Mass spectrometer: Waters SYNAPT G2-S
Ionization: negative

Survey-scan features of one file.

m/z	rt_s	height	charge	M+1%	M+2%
256.119	165	2.1e3	-	-	-
111.081	165	2.1e3	-	-	-
341.123	165	2.1e3	-	-	-
388.157	165	2.1e3	-	-	-
441.175	165	9.4e2	1	38	-
197.081	165	9.1e2	-	-	-
263.095	165	8.6e2	-	-	-
301.128	165	7.3e2	-	-	-
215.128	165	7.1e2	-	-	-
432.190	165	6.7e2	-	-	-
262.071	165	6.7e2	-	-	-
443.190	165	6.4e2	-	-	-
266.104	165	5.6e2	-	-	-
307.140	167	3.9e3	-	-	-
378.158	167	3.1e3	1	31	-
332.117	167	2.2e3	1	22	-
216.124	167	1.6e3	-	-	-
267.098	167	7.1e2	-	-	-
447.223	167	6.3e2	-	-	-
367.048	167	4.2e2	-	-	-
264.091	167	3.7e2	-	-	-
447.182	167	3.6e2	-	-	-
405.176	168	2.2e3	-	-	-
429.176	168	1.9e3	-	-	-
369.116	168	1.2e3	-	-	-
137.024	168	1.1e3	-	-	-
225.076	168	1.0e3	-	-	-
395.029	168	7.1e2	-	-	-
274.074	168	6.5e2	-	-	-
413.181	168	4.1e2	-	-	-
195.066	169	1.7e3	-	-	-
136.039	169	1.4e3	-	-	-
439.160	169	5.8e2	-	-	-
353.128	169	5.6e2	-	-	-
311.149	169	4.8e2	-	-	-
178.983	169	2.8e2	-	-	-
255.065	170	3.7e3	-	-	-
469.053	170	3.1e3	-	-	-
243.123	170	2.6e3	-	-	-
348.148	170	2.2e3	-	-	-
644.108	170	2.0e3	-	-	-
126.092	170	1.8e3	-	-	-
392.138	170	1.6e3	-	-	-
291.134	170	1.6e3	-	-	-
307.175	170	9.8e2	-	-	-
833.285	170	9.6e2	-	-	-
254.103	170	8.3e2	-	-	-
204.030	170	6.6e2	-	-	-
529.067	170	6.1e2	-	-	-
359.170	170	5.2e2	-	-	-
232.993	170	4.1e2	-	-	-
351.018	170	3.1e2	-	-	-
121.065	171	4.4e3	-	-	-
119.050	171	2.4e3	-	-	-
162.056	171	2.0e3	-	-	-
202.108	171	1.9e3	-	-	-
257.102	171	1.8e3	-	-	-
417.176	171	1.7e3	-	-	-
213.076	171	1.7e3	-	-	-
213.113	171	1.4e3	-	-	-
402.044	171	1.4e3	-	-	-
216.981	171	1.2e3	-	-	-
187.007	171	1.2e3	-	-	-
405.211	171	1.1e3	-	-	-
521.165	171	1.1e3	-	-	-
339.035	171	1.0e3	-	-	-
301.165	171	9.3e2	-	-	-
187.133	171	9.3e2	-	-	-
303.073	171	8.6e2	-	-	-
445.206	171	8.4e2	-	-	-
288.091	171	6.9e2	-	-	-
304.122	171	6.8e2	-	-	-
382.067	171	6.2e2	-	-	-
169.087	171	5.3e2	-	-	-
281.139	171	5.3e2	-	-	-
343.103	171	5.2e2	-	-	-
358.128	171	4.8e2	-	-	-
209.045	171	3.6e2	-	-	-
219.068	171	3.3e2	-	-	-
373.150	172	3.5e3	-	-	-
263.149	172	2.7e3	-	-	-
251.103	172	2.6e3	-	-	-
418.207	172	1.7e3	-	-	-
367.143	172	1.4e3	-	-	-
227.129	172	1.3e3	-	-	-
245.139	172	1.3e3	-	-	-
358.198	172	1.1e3	-	-	-
418.018	172	3.4e2	-	-	-
398.155	172	3.3e2	-	-	-
154.014	172	3.1e2	-	-	-
190.981	172	2.8e2	-	-	-
419.192	173	1.4e3	-	-	-
283.154	173	1.3e3	-	-	-
440.156	173	1.1e3	-	-	-
429.210	173	7.0e2	-	-	-
282.968	173	6.6e2	-	-	-
614.189	173	5.9e2	-	-	-
427.068	173	5.8e2	-	-	-
296.010	173	3.8e2	-	-	-
593.072	173	3.5e2	-	-	-
138.092	174	4.7e3	-	-	-
335.170	174	3.5e3	1	19	-
547.145	174	2.7e3	-	-	-
385.113	174	2.2e3	-	-	-
229.107	174	2.0e3	-	-	-
223.061	174	1.7e3	-	-	-
435.224	174	1.6e3	-	-	-
246.076	174	1.1e3	-	-	-
209.082	174	1.0e3	-	-	-
427.072	174	7.2e2	-	-	-
326.163	174	4.0e2	-	-	-
239.072	174	3.3e2	-	-	-
652.164	175	4.2e3	-	-	-
132.045	175	1.8e3	-	-	-
166.086	175	9.6e2	-	-	-
333.192	175	6.0e2	-	-	-
428.138	175	5.3e2	-	-	-
848.270	175	4.7e2	-	-	-
317.079	175	2.9e2	-	-	-
691.098	176	2.5e3	-	-	-
680.069	176	2.4e3	-	-	-
643.219	176	1.9e3	-	-	-
183.102	176	9.3e2	-	-	-
616.206	176	8.8e2	-	-	-
663.195	176	5.9e2	-	-	-
372.142	176	5.5e2	-	-	-
327.142	176	3.3e2	-	-	-
360.113	176	3.2e2	-	-	-
665.174	176	3.1e2	-	-	-
299.056	178	3.8e3	-	-	-
346.096	178	3.1e3	1	16	-
307.139	178	2.9e3	-	-	-
119.050	178	2.5e3	-	-	-
204.066	178	2.2e3	-	-	-
254.050	178	1.4e3	-	-	-
688.096	178	1.3e3	-	-	-
221.084	178	9.7e2	-	-	-
313.165	178	7.1e2	-	-	-
477.103	178	6.4e2	-	-	-
713.080	178	6.2e2	-	-	-
145.014	178	5.8e2	-	-	-
364.179	179	2.5e3	-	-	-
256.118	179	1.9e3	-	-	-
424.161	179	1.1e3	-	-	-
153.092	179	1.1e3	-	-	-
215.129	179	5.7e2	-	-	-
257.139	179	5.3e2	-	-	-
360.142	179	4.4e2	-	-	-
268.118	179	3.6e2	-	-	-
696.039	179	3.4e2	-	-	-
347.170	180	3.5e3	-	-	-
416.156	180	3.3e3	1	24	-
446.993	180	2.8e3	1	31	-
266.994	180	2.7e3	1	15	-
467.059	180	2.7e3	1	39	-
239.090	180	2.3e3	-	-	-
206.082	180	2.0e3	-	-	-
427.196	180	1.9e3	1	22	-
155.107	180	1.9e3	-	-	-
196.061	180	1.4e3	-	-	-
263.151	180	7.4e2	-	-	-
462.968	180	5.4e2	-	-	-
480.004	181	3.1e3	1	22	11
245.093	181	2.9e3	1	24	-
413.145	181	1.3e3	-	-	-
495.975	181	9.9e2	-	-	-
463.125	181	6.4e2	-	-	-
203.083	181	5.7e2	-	-	-
425.012	181	3.2e2	-	-	-
164.035	182	4.8e3	-	-	-
303.108	182	3.7e3	-	-	-
120.045	182	2.7e3	-	-	-
318.138	182	2.4e3	-	-	-
397.100	182	1.8e3	-	-	-
136.039	182	1.4e3	-	-	-
173.081	182	1.1e3	-	-	-
275.113	182	5.3e2	-	-	-
244.155	182	3.6e2	-	-	-
598.125	182	2.6e2	-	-	-
129.091	183	1.5e3	-	-	-
584.143	183	9.7e2	-	-	-
263.004	183	5.6e2	-	-	-
331.139	183	4.8e2	-	-	-
257.082	183	4.7e2	-	-	-
279.017	183	4.4e2	-	-	-
272.991	183	2.7e2	-	-	-
455.097	183	2.6e2	-	-	-
113.024	184	5.0e3	-	-	-
433.113	184	4.8e3	1	24	-
642.180	184	3.8e3	-	-	-
469.075	184	2.9e3	-	-	-
397.150	184	2.6e3	1	11	-
682.083	184	2.2e3	-	-	-
165.019	184	1.9e3	-	-	-
403.160	184	1.8e3	-	-	-
693.113	184	1.6e3	-	-	-
287.150	184	1.4e3	-	-	-
289.038	184	1.3e3	-	-	-
387.106	184	1.2e3	-	-	-
305.158	184	1.1e3	-	-	-
